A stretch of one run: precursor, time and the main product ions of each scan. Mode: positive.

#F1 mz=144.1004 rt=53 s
strong (>30%): 144.100
medium (5-30%): 100.073 133.977
weak (<5%): 84.956 100.048 102.971 123.046 127.119 127.980 132.975 138.964

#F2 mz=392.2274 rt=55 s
strong (>30%): 159.115 177.125
medium (5-30%): 80.107 107.088 119.085 135.122 160.119 166.082 195.136 279.029 308.988 316.159 354.006 374.210 384.071
weak (<5%): 120.089 127.036 134.102 145.046 180.065 180.091 258.914 259.035 263.082 269.084 286.987 297.906 389.705

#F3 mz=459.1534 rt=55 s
strong (>30%): 177.007 311.117 459.153
medium (5-30%): 87.041 137.097 144.977 158.999 159.114 160.119 162.989 181.001 195.018 205.000 223.007 246.125 265.029 279.088 283.028 293.114 295.132 306.039 311.970 353.124 353.156 397.178 398.183 431.157 457.126

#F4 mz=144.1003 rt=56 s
strong (>30%): 144.101
medium (5-30%): 122.020
weak (<5%): 125.986

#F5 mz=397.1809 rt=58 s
strong (>30%): 397.181
medium (5-30%): 121.060 151.040 173.131 186.078 187.021 196.016 201.004 203.044 205.027 205.060 220.042 235.123 240.093 243.066 295.913 301.726 305.075 320.103 321.898 337.063 338.872 350.057 359.016 365.949 376.957 394.701 395.194

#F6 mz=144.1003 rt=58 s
strong (>30%): 144.100
medium (5-30%): 102.968 127.038 132.972 133.966

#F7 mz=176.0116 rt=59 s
strong (>30%): 90.042 117.029 122.907 145.029 150.017 156.961 157.000 162.989 171.046
medium (5-30%): 158.001

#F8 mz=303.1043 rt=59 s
strong (>30%): 259.101 303.105
medium (5-30%): 100.110 131.051 132.978 172.975 185.047 200.075 208.055 212.975 217.022 228.134 229.049 238.074 245.893 248.936 257.035 260.053 260.102 266.040 285.300 286.108 287.058 293.025 297.993 301.052
weak (<5%): 217.062 245.014

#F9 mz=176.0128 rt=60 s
strong (>30%): 130.960 131.070 145.023 145.092 147.118 157.080 158.965 164.030 176.012
medium (5-30%): 84.959 106.024 119.083 125.984 150.011 156.974 158.001 160.797 168.023

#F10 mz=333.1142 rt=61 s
strong (>30%): 139.036 149.056 171.063 333.112
medium (5-30%): 105.030 150.063 171.108 175.109 186.019 190.029 194.999 203.013 205.049 207.026 210.009 223.064 260.070 263.891 273.243 276.939 282.069 300.240 302.968 304.085 310.987 314.931 319.943 331.141

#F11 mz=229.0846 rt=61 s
strong (>30%): 229.086
medium (5-30%): 85.027 175.037 179.049 204.966 213.053 214.064
weak (<5%): 95.000 145.064 157.063 158.996 159.039 162.998 169.017 170.069 171.075 176.043 177.057 183.030 186.957 187.053 192.044 194.110 197.052 205.033 211.006 211.071 217.065

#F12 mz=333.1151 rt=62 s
strong (>30%): 121.027 333.115
medium (5-30%): 115.039 119.042 124.023 129.013 139.039 142.020 147.050 149.056 150.063 152.072 155.032 171.065 181.047 193.050 203.016 211.073 232.998 246.036 257.984 298.023 303.914 315.065 315.116 324.874 331.075 331.106

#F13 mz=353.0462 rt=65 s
strong (>30%): 353.044
medium (5-30%): 121.028 127.034 129.054 145.086 146.068 157.058 159.000 164.070 171.061 173.116 182.013 185.040 191.070 193.006 195.030 197.040 198.107 199.023 207.017 215.017 229.034 234.031 240.977 248.985 288.998 305.008 343.012

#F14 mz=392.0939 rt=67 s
strong (>30%): 147.042 229.007 230.043 392.094
medium (5-30%): 119.043 168.014 175.102 185.037 198.085 203.050 213.041 229.087 230.012 231.130 258.989 262.043 270.035 278.992 279.072 287.172 290.154 308.169 313.094 318.111 335.037 348.086 356.171 369.124

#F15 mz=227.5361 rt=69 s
strong (>30%): 105.033 131.045 147.046 149.098 159.042 166.969 187.074 197.998 209.070 213.054
medium (5-30%): 121.027 123.028 129.022 137.037 149.056 155.079 158.992 167.070 174.971 183.051 186.102 186.948 186.971 193.119 209.030 211.086 211.135 219.031

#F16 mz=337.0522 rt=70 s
strong (>30%): 337.051
medium (5-30%): 176.067
weak (<5%): 86.096 98.050 105.034 121.069 123.036 137.060 141.043 147.044 187.040 209.027 215.005 215.024 231.054 245.249 253.020 262.064 263.100 272.086 292.056 296.100 313.968 317.077 319.033 319.195 335.111 335.169

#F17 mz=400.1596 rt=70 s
strong (>30%): 121.063 400.158
medium (5-30%): 152.107 356.165
weak (<5%): 85.029 105.034 109.064 120.019 127.035 138.093 147.039 177.058 187.058 219.038 257.031 257.075 264.053 268.070 268.096 268.163 271.087 275.084 278.308 314.148 317.064 324.039 371.036 386.969

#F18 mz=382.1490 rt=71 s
strong (>30%): 202.085 220.095 382.147
medium (5-30%): 203.087 221.095
weak (<5%): 174.055 222.099 380.159

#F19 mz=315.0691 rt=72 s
strong (>30%): 105.031 153.059 195.065
medium (5-30%): 101.021 106.034 116.070 122.030 124.043 133.107 147.033 149.005 149.058 175.111 178.085 179.072 182.084 199.098 217.068 269.130 275.026 282.093 285.020 287.104 290.153 294.922 295.125 297.066 313.087

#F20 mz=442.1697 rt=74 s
strong (>30%): 280.116 442.168
medium (5-30%): 147.044 220.059 221.067 235.084 236.090 281.122
weak (<5%): 85.030 121.065 148.073 160.077 203.058 257.030 321.101

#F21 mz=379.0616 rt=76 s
strong (>30%): 147.043 151.037 233.021 379.063
medium (5-30%): 85.029 169.026 187.020 188.073 199.064 203.091 207.026 220.114 279.083 329.067 337.050 347.904 362.255 363.114 377.087
weak (<5%): 89.056 100.042 181.043 218.049 276.098 312.145 326.091 377.150 377.172

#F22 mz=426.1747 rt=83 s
strong (>30%): 264.122 426.172
medium (5-30%): 147.044 265.123
weak (<5%): 105.029 205.073 219.085 220.096

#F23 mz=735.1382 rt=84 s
strong (>30%): 379.062
medium (5-30%): 147.043 148.046 177.055 233.026 380.069 381.070
weak (<5%): 119.049 169.023 554.085

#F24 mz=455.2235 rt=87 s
strong (>30%): 177.054 453.223 455.223
medium (5-30%): 112.074 121.061 133.101 137.058 140.068 145.048 147.039 152.108 158.078 159.107 163.038 178.050 203.048 217.109 275.155 302.098 409.134
weak (<5%): 112.981 146.013 146.025 179.056 274.065 294.076 437.020 437.183

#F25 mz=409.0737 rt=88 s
strong (>30%): 177.053 409.074
medium (5-30%): 136.059 145.030 162.038 178.058 199.035 233.026 281.098
weak (<5%): 117.031 193.008 197.001 200.037 215.018 230.082 230.984 232.993 243.052 267.007 287.040 391.071 391.122 393.037 393.120 400.050 407.126 407.163

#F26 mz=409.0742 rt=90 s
strong (>30%): 177.053 233.024 409.072
medium (5-30%): 136.059 145.029 147.041 162.051 174.054 178.060 199.033 205.046 228.100 246.081 246.111 247.111 247.132 281.108 407.210
weak (<5%): 117.032 131.051 146.029 159.117 176.942 186.151 217.037 232.992 338.020 389.064

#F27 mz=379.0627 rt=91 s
strong (>30%): 147.042 233.025 379.063
medium (5-30%): 119.049 148.045 169.026 218.115
weak (<5%): 162.136 187.020 200.107 215.016 218.084 344.113 361.047

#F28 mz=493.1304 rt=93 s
strong (>30%): 493.131
medium (5-30%): 163.038 490.123 491.125
weak (<5%): 85.027 164.040 185.019 201.006 209.025 219.016 237.001 237.026 264.051 273.058 291.014 331.098 345.073 347.073

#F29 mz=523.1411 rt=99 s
strong (>30%): 523.142
medium (5-30%): 193.047 215.031 331.098 520.134 520.634
weak (<5%): 85.026 177.056 194.052 219.017 221.033 233.040 270.002 273.031 279.062 285.021 291.010 293.047 302.047 327.038 332.104 339.013 355.098 357.105 377.084 411.057 521.134 521.639

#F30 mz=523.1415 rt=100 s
strong (>30%): 523.141
medium (5-30%): 193.047 215.032 331.098 520.132 520.636
weak (<5%): 97.028 142.998 194.051 195.056 201.001 219.015 233.046 237.027 267.018 270.062 291.017 293.051 309.034 332.096 335.043 347.071 375.083 377.085 411.057 430.136 521.136 521.639

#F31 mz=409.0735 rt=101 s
strong (>30%): 177.053 409.072
medium (5-30%): 117.034 145.025 147.043 149.059 162.023 162.052 178.056 199.035 233.026 279.138
weak (<5%): 105.031 146.030 163.111 175.036 215.054 237.023 243.130 249.063 255.041 262.110 281.028 283.151 391.191 393.067 406.660 407.088

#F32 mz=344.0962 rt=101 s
strong (>30%): 134.058
medium (5-30%): 105.034 116.049 135.063 147.041 171.007 177.047 203.065 327.122 344.093
weak (<5%): 82.063 112.988 123.045 132.043 148.071 149.048 151.063 153.021 161.002 204.109 217.086 221.045 227.084 292.057 293.066 294.072 298.998 326.089

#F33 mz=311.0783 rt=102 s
strong (>30%): 105.032 279.062 288.066
medium (5-30%): 79.051 85.026 102.052 129.056 145.017 161.009 175.001 175.115 178.026 193.050 194.057 215.032 219.017 221.001 221.052 223.069 237.025 246.048 247.079 255.028 270.058 272.052 281.061 299.766 309.169

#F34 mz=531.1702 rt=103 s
strong (>30%): 223.059
medium (5-30%): 121.064 190.027 224.060 274.065
weak (<5%): 132.043 152.105 208.035

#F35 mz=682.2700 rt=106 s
strong (>30%): 207.064 682.270
medium (5-30%): 121.065 152.105 175.038 208.070 369.118 520.219
weak (<5%): 127.037 175.077 177.050 302.100 304.069 351.111 369.087 409.071 521.228 522.218

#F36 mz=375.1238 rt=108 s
strong (>30%): 375.125
medium (5-30%): 121.023 125.058 144.086 161.133 172.077 200.039 200.069 202.083 230.117 231.109 241.051 246.108 272.129 332.151 351.073
weak (<5%): 105.032 124.078 137.131 138.097 178.144 230.987 255.022 268.110 273.128 320.138 360.073 373.098

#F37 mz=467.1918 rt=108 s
strong (>30%): 289.051 467.189
medium (5-30%): 121.065 151.039 290.054 464.190 465.197
weak (<5%): 145.025 152.106 160.073 161.078 161.132 177.054 237.020 245.060 290.155 295.080 306.061 450.174

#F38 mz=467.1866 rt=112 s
strong (>30%): 289.052 467.189
medium (5-30%): 151.039 245.063 290.059
weak (<5%): 105.066 133.098 146.068 147.118 153.091 162.130 163.033 173.080 179.143 203.181 223.066 237.184 271.132 280.158 289.001 291.131 315.109 316.113 397.147 402.107 424.290 443.055 465.104

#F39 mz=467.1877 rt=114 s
strong (>30%): 289.052 467.188
medium (5-30%): 161.132
weak (<5%): 121.100 191.019 245.061 271.051 290.057 415.151 458.174

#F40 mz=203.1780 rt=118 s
strong (>30%): 203.180
medium (5-30%): 95.088 108.087 117.066 118.072 144.080 145.047 145.099 146.110 147.047 147.105 149.127 158.958 160.068 161.026 162.055 172.078 172.175 175.039 178.963 181.066 188.068 189.046 199.840

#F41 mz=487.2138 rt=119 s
strong (>30%): 274.067 487.215
medium (5-30%): 85.031 143.080 153.125 159.117 160.075 162.088 175.037 195.137 207.060 208.062 217.099 217.111 229.086 233.118 253.133 257.074 257.112 308.136 322.127 324.141 335.095 339.121 399.149 444.984 484.187 485.180

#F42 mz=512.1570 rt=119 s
strong (>30%): 229.084
medium (5-30%): 175.038 187.038 230.087 391.138
weak (<5%): 159.043 392.142 512.157

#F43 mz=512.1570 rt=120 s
strong (>30%): 229.084
medium (5-30%): 175.038 187.039 230.089 391.137 392.141 509.185 512.156
weak (<5%): 177.058 231.096

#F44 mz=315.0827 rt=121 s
strong (>30%): 149.060 315.080
medium (5-30%): 91.054 105.027 109.098 119.046 132.090 133.069 133.103 140.066 151.038 165.109 168.063 184.037 187.109 201.158 213.119 227.030 227.056 231.065 238.043 255.133 262.063 291.073 295.057 295.141 308.079 313.075

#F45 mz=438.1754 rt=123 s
strong (>30%): 193.048 276.121 438.172
medium (5-30%): 145.050 178.025 194.050 204.062 258.114 277.124
weak (<5%): 127.038 174.054 201.164 203.175 219.176 226.088 231.055 259.106

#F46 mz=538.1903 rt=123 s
strong (>30%): 207.062 538.192
medium (5-30%): 124.072 134.058 136.076 147.042 150.091 152.070 170.079 175.037 177.055 193.086 208.067 213.084 265.105 269.118 295.158 295.189 322.101 331.064 355.115 377.122 409.017 507.485 518.203 520.186 535.195 536.213

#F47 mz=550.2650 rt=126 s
strong (>30%): 203.069 550.263
medium (5-30%): 121.064 152.105 177.053 179.047 191.105 203.177 204.069 207.064 219.099 219.174 245.079 285.074 286.075 293.174 295.191 423.150 425.135 477.124 548.196
weak (<5%): 145.048 175.037 233.055 245.059 305.086 309.164 363.143

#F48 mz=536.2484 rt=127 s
strong (>30%): 223.096 536.248
medium (5-30%): 121.027 121.064 152.106 161.133 207.063 225.103 367.140
weak (<5%): 122.029 122.064 167.070 175.038 201.055 224.098 229.085 263.090 268.083 295.186 305.059 385.153 516.154 533.218 534.194

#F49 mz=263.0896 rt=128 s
strong (>30%): 263.091
medium (5-30%): 191.032 203.067
weak (<5%): 95.084 129.050 148.103 159.115 161.089 175.039 176.048 189.016 192.037 192.982 201.085 204.069 204.184 205.061 205.082 217.086 223.086 227.069 232.056 244.069 244.116 245.084 246.080 249.004 251.047

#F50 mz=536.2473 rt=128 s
strong (>30%): 152.105 223.095 536.250
medium (5-30%): 121.026 121.063 139.039 177.053 205.085 207.065 224.100 261.091 367.137 385.147 534.188
weak (<5%): 159.115 205.038 235.165 264.150 330.050 336.130 341.095 368.139 391.043 405.129 413.161 533.236 533.322 534.236

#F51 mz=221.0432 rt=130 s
strong (>30%): 203.031 221.041
medium (5-30%): 121.023 121.061 134.035 160.020 202.161 203.114 203.182 204.041 205.066
weak (<5%): 95.083 115.055 116.047 132.016 134.060 147.080 148.118 163.137 173.131 175.034 189.053 197.004 197.237 199.998 206.018 208.065 212.089

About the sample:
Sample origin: Citrus sinensis
Acquired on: maXis 4G
Preparation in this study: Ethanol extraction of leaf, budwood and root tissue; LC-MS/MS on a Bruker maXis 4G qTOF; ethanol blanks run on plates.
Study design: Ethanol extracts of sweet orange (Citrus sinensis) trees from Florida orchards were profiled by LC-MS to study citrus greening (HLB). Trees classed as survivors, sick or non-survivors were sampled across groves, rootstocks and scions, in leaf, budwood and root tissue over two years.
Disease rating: 3
Material: Budwood
Genotype: rootstock Sour Orange
Strain: Parson Brown scion
Extract: ethanol
Health: Sick
Setting: orchard grove
Dataset: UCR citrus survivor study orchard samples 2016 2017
